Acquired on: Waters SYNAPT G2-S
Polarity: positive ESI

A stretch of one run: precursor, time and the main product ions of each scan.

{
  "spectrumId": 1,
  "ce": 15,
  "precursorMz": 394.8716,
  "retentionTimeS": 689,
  "mass": [114.8929, 122.9255, 134.0944, 174.1038, 232.1454, 232.1833, 236.1060, 323.7676, 333.1457, 392.6656],
  "RelativeIntensity": [35, 45, 82, 55, 40, 100, 82, 92, 47, 47]
}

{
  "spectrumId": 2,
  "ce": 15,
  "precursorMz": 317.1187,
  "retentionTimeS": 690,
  "mass": [132.9614, 134.9826, 143.8618, 155.0746, 160.0701, 174.0777, 188.1413, 199.1358, 218.1926, 263.1031, 279.3058, 317.1180],
  "RelativeIntensity": [39, 42, 35, 24, 46, 30, 23, 39, 23, 45, 21, 100]
}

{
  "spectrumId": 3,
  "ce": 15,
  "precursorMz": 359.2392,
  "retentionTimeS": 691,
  "mass": [102.0007, 150.0071, 172.9913, 177.0607, 190.1366, 190.8067, 191.0391, 243.9710, 254.7556, 259.1089, 277.2823, 304.1217, 310.7316, 314.1980, 314.3559, 319.7957, 344.1605, 348.2895, 353.2260, 356.1071, 357.6666, 359.2374],
  "RelativeIntensity": [12, 10, 9, 10, 10, 8, 8, 9, 23, 10, 8, 12, 11, 12, 12, 8, 9, 10, 9, 14, 9, 100]
}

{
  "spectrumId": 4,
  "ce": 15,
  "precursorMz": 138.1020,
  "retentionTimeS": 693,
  "mass": [107.0696, 110.0822, 123.0594, 138.1046],
  "RelativeIntensity": [37, 35, 43, 100]
}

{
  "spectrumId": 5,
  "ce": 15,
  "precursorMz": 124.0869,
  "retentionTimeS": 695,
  "mass": [104.1166, 105.9859, 107.0350, 107.0400, 107.9867, 110.1393, 115.0510, 119.8422, 124.0854],
  "RelativeIntensity": [19, 21, 20, 26, 20, 23, 28, 21, 100]
}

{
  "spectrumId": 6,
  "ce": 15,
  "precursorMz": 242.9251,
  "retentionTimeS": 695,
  "mass": [119.0606, 130.0779, 132.0683, 161.1035, 162.0978, 170.1497, 174.1008, 228.1287, 239.7624],
  "RelativeIntensity": [44, 71, 53, 40, 33, 78, 37, 100, 64]
}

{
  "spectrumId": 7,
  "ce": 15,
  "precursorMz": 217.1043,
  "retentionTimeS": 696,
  "mass": [121.0752, 130.0693, 132.0811, 133.0649, 146.0632, 146.0955, 148.0897, 150.0981, 151.0368, 152.0242, 160.0717, 164.0897, 176.1153, 182.0830, 217.1037],
  "RelativeIntensity": [63, 37, 46, 37, 100, 41, 37, 37, 37, 59, 39, 39, 46, 85, 49]
}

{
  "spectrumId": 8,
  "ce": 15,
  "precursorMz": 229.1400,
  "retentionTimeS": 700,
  "mass": [119.0692, 133.0405, 135.0918, 136.0976, 142.0423, 147.0666, 148.0967, 171.0997, 172.0939, 172.1281, 174.0935, 174.1267, 174.1324, 175.0826, 175.1274, 187.1231, 188.1406, 189.1183, 201.8362, 213.0997, 217.1437, 229.1396],
  "RelativeIntensity": [77, 53, 36, 53, 51, 34, 32, 38, 36, 47, 55, 100, 64, 45, 30, 58, 36, 66, 40, 38, 32, 89]
}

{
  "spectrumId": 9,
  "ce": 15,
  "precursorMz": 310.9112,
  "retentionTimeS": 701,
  "mass": [104.9923, 140.8301, 157.0868, 161.0564, 162.0495, 183.0902, 188.1336, 201.0103, 207.1132, 209.8815, 213.1219, 213.1475, 226.1015, 229.1433, 242.1916, 254.1262, 270.1767, 274.1760, 285.2307, 296.2401],
  "RelativeIntensity": [100, 33, 31, 29, 58, 50, 48, 50, 35, 29, 54, 65, 40, 33, 50, 58, 48, 35, 62, 50]
}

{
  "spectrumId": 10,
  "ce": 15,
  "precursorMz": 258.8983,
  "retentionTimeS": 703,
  "mass": [100.0213, 103.0557, 112.0608, 116.0872, 117.8469, 132.0991, 149.0158, 172.1138, 180.7891, 182.8317, 189.9427, 216.1059, 221.9016, 222.9022, 233.8166, 234.8390, 240.1407, 241.1355, 242.1848, 242.7864, 248.3024, 251.2651],
  "RelativeIntensity": [47, 45, 44, 68, 65, 68, 73, 65, 71, 58, 69, 42, 100, 50, 69, 97, 45, 55, 56, 42, 45, 48]
}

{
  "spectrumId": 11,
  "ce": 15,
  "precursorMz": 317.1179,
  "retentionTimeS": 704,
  "mass": [121.9113, 145.0026, 159.0456, 183.0841, 186.1289, 191.0233, 194.1619, 196.1102, 201.0402, 207.1175, 224.0850, 230.1239, 231.1794, 263.8507, 280.1000, 308.2747, 317.1191],
  "RelativeIntensity": [20, 11, 13, 14, 15, 15, 22, 29, 21, 15, 12, 12, 12, 19, 12, 25, 100]
}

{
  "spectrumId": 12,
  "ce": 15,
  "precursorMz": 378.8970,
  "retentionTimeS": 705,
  "mass": [113.0972, 119.9493, 195.9978, 214.1447, 360.4134],
  "RelativeIntensity": [41, 46, 100, 40, 69]
}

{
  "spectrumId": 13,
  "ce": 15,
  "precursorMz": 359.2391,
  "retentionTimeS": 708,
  "mass": [163.1228, 188.1191, 199.0953, 268.2992, 269.2990, 317.1360, 319.1530, 359.2399],
  "RelativeIntensity": [5, 6, 4, 3, 6, 7, 4, 100]
}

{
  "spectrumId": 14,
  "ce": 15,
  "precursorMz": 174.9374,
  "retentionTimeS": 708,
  "mass": [108.0525, 109.0114, 122.0800, 130.0629, 132.0824, 134.0729, 135.0153, 135.0908, 136.0197, 144.0792, 144.0842, 148.0863, 149.1068, 158.0738, 158.0931, 158.0984, 159.0893, 159.1014, 160.0744, 160.0861],
  "RelativeIntensity": [26, 29, 46, 21, 26, 43, 27, 20, 93, 25, 31, 30, 33, 26, 68, 21, 100, 21, 34, 30]
}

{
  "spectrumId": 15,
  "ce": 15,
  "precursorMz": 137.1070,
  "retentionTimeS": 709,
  "mass": [122.0850, 124.0636, 137.1039],
  "RelativeIntensity": [81, 69, 100]
}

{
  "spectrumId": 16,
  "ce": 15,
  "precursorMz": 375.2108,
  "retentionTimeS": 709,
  "mass": [155.0888, 209.1298, 256.1057, 257.0552, 267.0818, 288.2838, 311.1134],
  "RelativeIntensity": [65, 100, 65, 44, 54, 48, 44]
}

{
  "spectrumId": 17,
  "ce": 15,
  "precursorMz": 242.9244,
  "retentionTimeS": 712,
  "mass": [109.1017, 115.0507, 130.0620, 133.0711, 134.0592, 134.0956, 135.0921, 161.0920, 161.2019, 162.0929, 174.1297, 196.1129, 197.1096, 204.1298, 205.1414, 205.1497, 226.1572],
  "RelativeIntensity": [40, 41, 53, 60, 32, 45, 43, 30, 28, 41, 36, 49, 87, 28, 100, 32, 28]
}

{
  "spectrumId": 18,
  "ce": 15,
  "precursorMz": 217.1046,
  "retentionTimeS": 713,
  "mass": [118.8947, 121.0819, 131.0721, 133.0767, 135.0921, 138.1267, 156.0763, 161.1014, 174.1069, 214.8872, 217.1035],
  "RelativeIntensity": [42, 34, 23, 46, 42, 54, 35, 27, 24, 28, 100]
}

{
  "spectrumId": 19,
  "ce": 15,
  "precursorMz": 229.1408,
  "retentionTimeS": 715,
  "mass": [101.9570, 104.0496, 108.0669, 129.0520, 130.0627, 132.0519, 142.0898, 158.0958, 159.0893, 159.1059, 168.0552, 169.1231, 171.0711, 171.1093, 172.0855, 174.1215, 175.1097, 184.0853, 190.1088, 204.1193, 212.2396, 229.1406],
  "RelativeIntensity": [33, 34, 40, 63, 49, 45, 31, 31, 70, 35, 42, 35, 61, 68, 42, 51, 42, 38, 45, 33, 54, 100]
}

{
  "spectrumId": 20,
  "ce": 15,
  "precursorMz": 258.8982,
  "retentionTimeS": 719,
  "mass": [114.1130, 117.0565, 124.1535, 138.1298, 142.8253, 145.1546, 147.8895, 156.0814, 161.1439, 162.0982, 175.1090, 186.0971, 189.0930, 204.0636, 204.7603, 225.0733, 225.1229, 229.8498, 233.1256, 240.1726, 243.1504, 244.8740],
  "RelativeIntensity": [58, 64, 80, 73, 73, 56, 64, 53, 64, 80, 67, 76, 53, 56, 58, 73, 53, 73, 56, 53, 100, 76]
}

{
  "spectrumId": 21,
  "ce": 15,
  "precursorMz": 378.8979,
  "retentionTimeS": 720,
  "mass": [132.9830, 139.1116, 201.0805, 230.1453, 239.2222, 241.0011, 245.0591, 255.0548, 270.1750, 297.1434, 321.1660, 343.1153, 354.0212, 359.8114, 364.4414],
  "RelativeIntensity": [22, 40, 30, 35, 32, 43, 71, 38, 24, 24, 100, 29, 27, 38, 33]
}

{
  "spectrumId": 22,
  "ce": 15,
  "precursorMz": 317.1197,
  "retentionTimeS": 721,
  "mass": [112.0246, 117.8719, 132.9637, 174.0951, 179.1489, 181.0719, 183.0783, 253.1719, 253.9670, 274.2159, 280.2702, 299.0967, 317.1178],
  "RelativeIntensity": [11, 14, 14, 37, 13, 13, 11, 18, 14, 26, 28, 19, 100]
}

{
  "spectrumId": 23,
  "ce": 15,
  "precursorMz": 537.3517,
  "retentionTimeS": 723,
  "mass": [101.1340, 111.9768, 155.1136, 191.2313, 203.8358, 216.2599, 281.0515, 282.0515, 284.6997, 291.8650, 320.0486, 330.8534, 338.3611, 356.4315, 360.4310, 371.7056, 447.7926, 450.2804, 452.1712, 452.6994, 463.0820, 493.4710],
  "RelativeIntensity": [59, 43, 41, 51, 55, 47, 100, 42, 64, 58, 51, 55, 48, 47, 41, 53, 51, 67, 71, 50, 64, 41]
}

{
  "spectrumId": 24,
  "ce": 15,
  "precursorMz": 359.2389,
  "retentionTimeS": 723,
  "mass": [105.0347, 109.0423, 137.0703, 141.9204, 219.8733, 242.2888, 245.1051, 264.9414, 272.1515, 276.1362, 276.1507, 291.9257, 304.1811, 311.8723, 324.2991, 325.9857, 345.1289, 359.2362],
  "RelativeIntensity": [12, 8, 11, 9, 15, 8, 7, 7, 9, 7, 14, 9, 7, 11, 15, 9, 7, 100]
}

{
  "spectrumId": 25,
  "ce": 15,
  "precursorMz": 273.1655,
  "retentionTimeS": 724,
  "mass": [106.0667, 109.0745, 120.0814, 132.0546, 146.0932, 162.1971, 176.1103, 180.0920, 199.0311, 212.1166, 214.1001, 215.0914, 216.1430, 217.0672, 232.2955, 241.1045, 243.1258, 257.1778, 273.1677],
  "RelativeIntensity": [25, 25, 50, 25, 38, 22, 31, 59, 30, 36, 53, 38, 38, 23, 23, 42, 31, 33, 100]
}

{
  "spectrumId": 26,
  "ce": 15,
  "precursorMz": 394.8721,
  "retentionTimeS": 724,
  "mass": [111.0163, 112.0423, 122.9244, 139.0764, 140.1016, 162.1024, 201.1146, 211.9682, 230.1342, 261.9913, 265.9157, 269.1093, 321.1595, 330.7849, 334.1620, 337.3222, 341.2979, 355.1491, 357.1428, 358.2319, 377.8372],
  "RelativeIntensity": [15, 17, 18, 17, 14, 18, 24, 17, 14, 22, 31, 100, 26, 49, 33, 17, 30, 31, 14, 28, 14]
}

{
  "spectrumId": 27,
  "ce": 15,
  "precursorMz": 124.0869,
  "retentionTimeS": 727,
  "mass": [101.9203, 103.9181, 103.9520, 104.9744, 107.9388, 117.1020, 121.9262, 121.9565, 122.1404, 124.0855],
  "RelativeIntensity": [22, 25, 41, 24, 20, 22, 25, 45, 24, 100]
}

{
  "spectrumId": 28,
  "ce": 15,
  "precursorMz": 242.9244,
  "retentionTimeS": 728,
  "mass": [103.1096, 116.1083, 132.0634, 144.9934, 148.1855, 155.0863, 159.1056, 163.0984, 173.0843, 174.1277, 182.0919, 185.1160, 186.1039, 186.1285, 187.1041, 189.0704, 202.1616, 214.1602, 215.1177, 217.1431, 222.7633, 228.8275],
  "RelativeIntensity": [29, 44, 52, 47, 54, 85, 52, 31, 62, 44, 100, 40, 79, 40, 54, 50, 31, 62, 33, 35, 69, 40]
}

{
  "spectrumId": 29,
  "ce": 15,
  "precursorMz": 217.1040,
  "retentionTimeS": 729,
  "mass": [107.0581, 107.0627, 109.0741, 109.0774, 119.0612, 123.0241, 124.0216, 137.1093, 143.0713, 158.0948, 159.0929, 160.0864, 162.1003, 162.1245, 165.0682, 165.1426, 175.1232, 178.0962, 200.2245, 204.1192],
  "RelativeIntensity": [32, 52, 52, 15, 27, 34, 100, 55, 34, 55, 84, 52, 36, 43, 45, 29, 39, 32, 43, 34]
}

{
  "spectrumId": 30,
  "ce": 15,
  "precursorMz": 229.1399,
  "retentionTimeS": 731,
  "mass": [106.0621, 107.9352, 109.0508, 128.0600, 135.0881, 142.0657, 145.0386, 148.0898, 149.0852, 158.0983, 159.0936, 173.1071, 174.1048, 184.0984, 186.0990, 191.1375, 203.1311, 204.0573, 229.1378],
  "RelativeIntensity": [29, 31, 39, 57, 53, 31, 31, 94, 34, 31, 53, 47, 31, 29, 43, 57, 61, 45, 100]
}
